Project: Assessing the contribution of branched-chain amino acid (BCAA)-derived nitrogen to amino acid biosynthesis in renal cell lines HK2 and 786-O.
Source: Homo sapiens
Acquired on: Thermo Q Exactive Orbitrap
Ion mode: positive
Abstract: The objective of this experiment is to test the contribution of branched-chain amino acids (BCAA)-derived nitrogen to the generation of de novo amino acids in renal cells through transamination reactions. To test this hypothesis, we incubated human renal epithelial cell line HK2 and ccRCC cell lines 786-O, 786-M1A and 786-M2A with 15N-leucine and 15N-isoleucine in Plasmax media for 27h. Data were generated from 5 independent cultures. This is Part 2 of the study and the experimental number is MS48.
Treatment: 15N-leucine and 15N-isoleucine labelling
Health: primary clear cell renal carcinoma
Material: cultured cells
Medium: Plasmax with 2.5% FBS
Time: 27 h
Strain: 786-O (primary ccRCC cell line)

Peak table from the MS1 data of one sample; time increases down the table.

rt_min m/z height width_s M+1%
10.43 329.172 2.9e5 7 -
10.43 147.983 2.8e5 21 -
10.43 681.117 2.8e5 5 55
10.43 101.107 2.4e5 24 -
10.43 301.141 2.3e5 16 -
10.43 212.108 2.3e5 15 -
10.43 666.129 1.7e5 10 -
10.43 345.125 1.7e5 7 -
10.43 232.039 1.6e5 8 -
10.43 369.004 1.6e5 9 -
10.43 254.993 1.3e5 5 -
10.43 559.156 1.3e5 6 -
10.43 432.066 1.3e5 11 -
10.43 162.075 1.3e5 9 -
10.45 348.069 6.3e5 14 -
10.45 194.117 5.8e5 15 -
10.45 212.063 4.4e5 10 -
10.45 353.050 3.1e5 11 -
10.45 177.054 2.4e5 33 -
10.45 349.066 2.2e5 10 -
10.45 248.034 2.0e5 7 -
10.45 342.201 1.9e5 11 -
10.45 358.163 1.7e5 11 -
10.45 203.138 1.7e5 6 -
10.45 323.143 1.5e5 6 -
10.47 100.075 7.5e5 41 -
10.47 308.119 2.5e5 9 -
10.47 231.181 2.1e5 9 -
10.47 177.032 1.7e5 11 -
10.47 86.096 1.5e5 19 -
10.49 233.058 9.4e5 13 -
10.49 131.033 7.6e5 5 -
10.49 615.172 7.6e5 11 -
10.49 101.059 7.2e5 14 -
10.49 347.042 5.5e5 14 -
10.49 306.074 4.4e5 9 -
10.49 659.136 4.1e5 14 -
10.49 162.112 3.6e5 11 -
10.49 76.019 3.4e5 7 -
10.49 501.167 3.0e5 7 -
10.49 348.043 2.2e5 9 -
10.49 298.095 1.9e5 6 -
10.49 389.177 1.8e5 13 -
10.49 142.032 1.2e5 9 -
10.51 637.154 8.8e5 11 65
10.51 303.238 7.7e5 20 -
10.51 616.171 6.5e5 9 36
10.51 76.039 6.0e5 12 -
10.51 76.020 5.3e5 9 -
10.51 77.021 4.4e5 11 -
10.51 245.058 4.2e5 11 -
10.51 291.063 4.0e5 13 -
10.51 84.041 3.5e5 9 -
10.51 660.134 3.1e5 13 -
10.51 234.055 2.9e5 10 -
10.51 423.181 2.4e5 9 -
10.51 304.161 2.3e5 6 -
10.54 446.185 9.2e5 21 -
10.54 88.075 7.5e5 28 -
10.54 162.021 5.3e5 13 -
10.54 366.143 2.8e5 10 -
10.54 191.067 2.3e5 5 -
10.54 306.180 2.3e5 12 -
10.56 132.056 2.7e5 14 -
10.58 149.050 1.1e6 10 -
10.58 130.044 1.1e6 11 -
10.58 149.076 6.8e5 13 -
10.58 189.086 6.3e5 15 -
10.60 352.054 7.8e5 19 -
10.60 190.070 5.8e5 16 -
10.60 85.028 4.2e5 10 -
10.60 374.035 3.7e5 6 -
10.60 252.107 3.7e5 13 -
10.62 227.033 4.4e5 11 -
10.62 168.068 1.6e5 21 -
10.64 139.017 8.7e5 5 -
10.64 172.060 8.1e5 6 -
10.64 537.163 3.1e5 14 -
10.64 91.988 1.3e5 13 -
10.66 148.043 1.2e6 8 -
10.66 192.024 9.0e5 18 -
10.66 130.053 8.6e5 15 -
10.66 212.083 8.2e5 21 -
10.66 98.984 6.3e5 15 -
10.66 148.074 6.2e5 11 -
10.66 148.048 5.7e5 14 -
10.66 149.039 4.5e5 11 -
10.66 212.108 2.8e5 33 -
10.66 226.037 2.6e5 14 -
10.68 359.147 1.3e6 19 -
10.68 170.042 9.5e5 14 -
10.68 195.087 9.1e5 43 -
10.68 148.009 8.6e5 11 -
10.68 148.070 8.4e5 14 -
10.68 214.098 8.2e5 40 -
10.68 108.080 7.2e5 23 -
10.68 428.035 4.9e5 13 -
10.68 175.641 3.5e5 9 -
10.68 148.036 3.1e5 6 -
10.68 130.058 2.4e5 10 -
